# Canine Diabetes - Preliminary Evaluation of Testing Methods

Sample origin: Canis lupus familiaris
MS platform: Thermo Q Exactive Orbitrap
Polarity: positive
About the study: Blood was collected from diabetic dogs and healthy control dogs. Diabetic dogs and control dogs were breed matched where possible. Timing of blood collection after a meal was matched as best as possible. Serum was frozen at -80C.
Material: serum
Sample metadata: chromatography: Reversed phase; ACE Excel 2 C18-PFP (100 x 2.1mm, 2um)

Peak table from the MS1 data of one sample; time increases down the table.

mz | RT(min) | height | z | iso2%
100.0243 | 0.60 | 1.6e5 | - | -
130.9651 | 0.61 | 1.2e6 | - | -
171.9914 | 0.61 | 8.6e5 | 1 | -
100.0327 | 0.61 | 8.3e5 | - | -
149.9525 | 0.61 | 7.7e5 | - | -
86.9927 | 0.61 | 4.9e5 | 1 | 18
151.9494 | 0.61 | 4.2e5 | - | -
79.5195 | 0.61 | 3.7e5 | - | -
169.0454 | 0.61 | 3.3e5 | 1 | 15
97.5336 | 0.61 | 2.7e5 | - | -
118.9838 | 0.61 | 2.7e5 | - | -
153.9482 | 0.61 | 2.6e5 | - | -
88.5248 | 0.61 | 2.6e5 | - | -
156.0138 | 0.61 | 2.4e5 | - | -
91.5237 | 0.61 | 2.1e5 | - | -
126.9979 | 0.61 | 2.0e5 | - | -
90.0197 | 0.61 | 1.8e5 | - | -
147.9893 | 0.61 | 1.7e5 | - | -
142.9888 | 0.61 | 1.7e5 | - | -
232.9275 | 0.61 | 3.2e5 | - | -
190.9788 | 0.61 | 3.1e5 | - | -
214.9169 | 0.61 | 2.9e5 | - | -
163.1073 | 0.61 | 1.7e5 | - | -
133.0969 | 0.61 | 1.3e6 | 1 | -
116.0705 | 0.61 | 4.7e5 | - | -
130.0861 | 0.62 | 1.1e6 | 1 | -
282.9041 | 0.62 | 3.2e5 | - | -
170.9569 | 0.62 | 9.3e5 | - | -
193.9733 | 0.62 | 3.4e5 | - | -
350.8914 | 0.62 | 2.2e5 | - | -
356.9082 | 0.62 | 1.3e6 | 1 | -
424.8954 | 0.62 | 8.5e5 | 1 | -
196.9608 | 0.62 | 6.8e5 | - | -
492.8831 | 0.62 | 5.0e5 | 1 | -
204.9567 | 0.62 | 3.9e5 | 1 | 14
156.0419 | 0.62 | 3.6e5 | - | -
168.9661 | 0.62 | 3.3e5 | - | -
272.9437 | 0.62 | 2.9e5 | 1 | 20
304.8939 | 0.62 | 2.2e5 | - | -
134.9661 | 0.62 | 2.1e5 | - | -
236.9061 | 0.62 | 1.9e5 | - | -
628.8576 | 0.63 | 2.7e5 | - | -
696.8446 | 0.63 | 2.5e5 | - | -
764.8317 | 0.63 | 1.8e5 | - | -
832.8197 | 0.63 | 1.7e5 | 1 | -
560.8706 | 0.63 | 3.2e5 | - | -
156.9483 | 0.63 | 3.2e5 | - | -
137.0569 | 0.63 | 2.1e5 | - | -
665.8599 | 0.63 | 1.6e5 | - | -
224.9354 | 0.63 | 2.0e5 | - | -
532.8939 | 0.63 | 1.6e5 | - | -
125.0319 | 0.64 | 1.8e5 | - | -
165.0884 | 0.64 | 2.7e5 | - | -
96.0418 | 0.64 | 2.4e5 | - | -
124.0367 | 0.64 | 2.9e5 | - | -
395.0382 | 0.64 | 1.6e5 | - | -
600.8807 | 0.65 | 1.3e6 | 1 | -
804.8433 | 0.65 | 8.8e5 | 1 | -
872.8313 | 0.65 | 5.8e5 | 1 | -
737.3573 | 0.65 | 3.6e5 | - | -
669.3703 | 0.65 | 3.5e5 | - | -
642.8615 | 0.65 | 3.4e5 | - | -
718.8359 | 0.65 | 3.2e5 | - | -
744.8425 | 0.65 | 3.0e5 | 1 | -
151.0726 | 0.65 | 2.7e5 | - | -
601.3823 | 0.65 | 2.5e5 | 2 | -
153.0518 | 0.65 | 2.4e5 | - | -
846.8235 | 0.65 | 2.4e5 | - | -
854.8128 | 0.65 | 2.3e5 | - | -
839.3392 | 0.65 | 2.0e5 | - | -
873.3325 | 0.65 | 1.8e5 | - | -
907.3278 | 0.65 | 1.7e5 | 2 | -
179.1036 | 0.65 | 1.7e5 | - | -
668.8683 | 0.65 | 1.3e6 | 1 | -
83.0215 | 0.65 | 1.0e6 | - | -
736.8558 | 0.65 | 9.3e5 | 1 | -
514.8741 | 0.65 | 6.3e5 | 1 | 11
676.8557 | 0.65 | 4.9e5 | 1 | -
582.8610 | 0.65 | 4.9e5 | 1 | -
710.8497 | 0.65 | 4.4e5 | 1 | -
608.8685 | 0.65 | 4.3e5 | - | -
940.8181 | 0.65 | 4.1e5 | - | -
778.8372 | 0.65 | 4.0e5 | 1 | -
650.8486 | 0.65 | 3.6e5 | - | -
703.3635 | 0.65 | 3.4e5 | - | -
635.3765 | 0.65 | 3.1e5 | - | -
812.8306 | 0.65 | 2.8e5 | - | -
786.8237 | 0.65 | 2.8e5 | - | -
805.3456 | 0.65 | 2.7e5 | - | -
771.3517 | 0.65 | 2.6e5 | - | -
880.8185 | 0.65 | 2.4e5 | - | -
121.0370 | 0.65 | 2.1e5 | - | -
574.8738 | 0.65 | 1.8e5 | - | -
914.8097 | 0.65 | 1.7e5 | - | -
132.9871 | 0.65 | 1.7e5 | - | -
941.3196 | 0.65 | 1.6e5 | - | -
948.8050 | 0.65 | 1.6e5 | - | -
160.9677 | 0.65 | 5.1e5 | - | -
258.8992 | 0.65 | 3.2e5 | - | -
110.0210 | 0.65 | 2.1e5 | - | -
139.0363 | 0.65 | 1.9e5 | - | -
760.8207 | 0.66 | 1.1e6 | - | -
697.8487 | 0.66 | 5.1e5 | - | -
629.8599 | 0.66 | 4.6e5 | 1 | -
765.8350 | 0.66 | 3.1e5 | - | -
561.8723 | 0.66 | 2.5e5 | - | -
167.0673 | 0.66 | 1.7e5 | - | -
558.8557 | 0.66 | 8.0e5 | - | -
750.7923 | 0.66 | 6.7e5 | - | -
626.8433 | 0.66 | 5.7e5 | - | -
694.8300 | 0.66 | 5.1e5 | - | -
436.8574 | 0.66 | 4.9e5 | - | -
105.0422 | 0.66 | 3.4e5 | - | -
504.8445 | 0.66 | 2.6e5 | - | -
614.8165 | 0.66 | 1.3e6 | - | -
548.8268 | 0.66 | 1.1e6 | - | -
682.8043 | 0.66 | 9.7e5 | - | -
368.8703 | 0.66 | 9.0e5 | - | -
616.8139 | 0.66 | 8.7e5 | - | -
674.7727 | 0.66 | 6.9e5 | - | -
672.7753 | 0.66 | 6.3e5 | - | -
684.8013 | 0.66 | 6.2e5 | - | -
742.7599 | 0.66 | 4.8e5 | - | -
740.7636 | 0.66 | 4.5e5 | - | -
800.7186 | 0.66 | 4.2e5 | - | -
370.8675 | 0.66 | 3.4e5 | - | -
608.7824 | 0.66 | 2.7e5 | - | -
482.8356 | 0.66 | 2.6e5 | - | -
536.8009 | 0.67 | 1.1e6 | 1 | 96
604.7879 | 0.67 | 8.5e5 | - | -
177.0605 | 0.67 | 8.3e5 | - | -
596.7562 | 0.67 | 8.1e5 | - | -
606.7853 | 0.67 | 7.9e5 | - | -
259.0635 | 0.67 | 6.4e5 | - | -
327.0506 | 0.67 | 6.2e5 | - | -
300.8832 | 0.67 | 6.1e5 | - | -
664.7438 | 0.67 | 5.4e5 | - | -
426.8286 | 0.67 | 4.2e5 | - | -
732.7313 | 0.67 | 3.8e5 | - | -
662.7473 | 0.67 | 3.7e5 | - | -
414.8489 | 0.67 | 3.6e5 | - | -
540.7952 | 0.67 | 3.6e5 | - | -
730.7351 | 0.67 | 3.1e5 | - | -
790.6914 | 0.67 | 3.0e5 | - | -
428.8258 | 0.67 | 2.9e5 | - | -
302.8802 | 0.67 | 2.7e5 | - | -
666.7413 | 0.67 | 2.5e5 | - | -
720.7067 | 0.67 | 2.5e5 | - | -
494.8160 | 0.67 | 2.0e5 | - | -
788.6945 | 0.67 | 1.7e5 | - | -
792.6867 | 0.67 | 1.7e5 | - | -
220.9233 | 0.67 | 1.6e5 | - | -
155.0787 | 0.67 | 7.1e5 | - | -
594.7590 | 0.67 | 5.8e5 | 1 | -
654.7149 | 0.67 | 5.1e5 | - | -
346.8616 | 0.67 | 4.8e5 | - | -
722.7035 | 0.67 | 4.0e5 | - | -
598.7542 | 0.67 | 3.5e5 | - | -
780.6627 | 0.67 | 2.8e5 | - | -
203.2224 | 0.67 | 2.6e5 | - | -
724.6992 | 0.67 | 2.2e5 | - | -
782.6562 | 0.67 | 2.0e5 | - | -
838.6194 | 0.67 | 1.7e5 | - | -
528.7692 | 0.67 | 1.0e6 | - | -
278.8744 | 0.67 | 7.4e5 | - | -
530.7664 | 0.67 | 5.4e5 | - | -
652.7181 | 0.67 | 2.9e5 | - | -
185.0683 | 0.67 | 2.1e5 | - | -
830.5889 | 0.67 | 1.9e5 | - | -
710.6782 | 0.67 | 1.7e5 | - | -
526.7721 | 0.68 | 8.7e5 | - | -
586.7275 | 0.68 | 8.6e5 | - | -
520.7375 | 0.68 | 8.1e5 | - | -
516.7432 | 0.68 | 7.2e5 | - | -
588.7247 | 0.68 | 5.1e5 | - | -
438.7274 | 0.68 | 5.0e5 | - | -
584.7302 | 0.68 | 4.9e5 | - | -
636.6544 | 0.68 | 4.8e5 | - | -
646.6838 | 0.68 | 4.5e5 | - | -
634.6571 | 0.68 | 4.4e5 | - | -
574.7009 | 0.68 | 4.3e5 | - | -
712.6741 | 0.68 | 4.0e5 | - | -
386.7597 | 0.68 | 3.8e5 | - | -
396.7882 | 0.68 | 3.7e5 | - | -
656.7121 | 0.68 | 3.3e5 | - | -
702.6451 | 0.68 | 3.2e5 | - | -
714.6706 | 0.68 | 3.2e5 | - | -
580.6928 | 0.68 | 2.9e5 | - | -
642.6890 | 0.68 | 2.7e5 | - | -
770.6330 | 0.68 | 2.4e5 | - | -
692.6182 | 0.68 | 2.0e5 | - | -
762.6002 | 0.68 | 2.0e5 | - | -
526.6837 | 0.68 | 1.9e5 | - | -
638.6505 | 0.68 | 1.9e5 | - | -
764.5975 | 0.68 | 1.9e5 | - | -
696.6082 | 0.68 | 1.9e5 | - | -
820.5575 | 0.68 | 1.8e5 | - | -
706.6391 | 0.68 | 1.6e5 | - | -
648.6798 | 0.68 | 1.6e5 | - | -
380.7685 | 0.68 | 1.2e6 | - | -
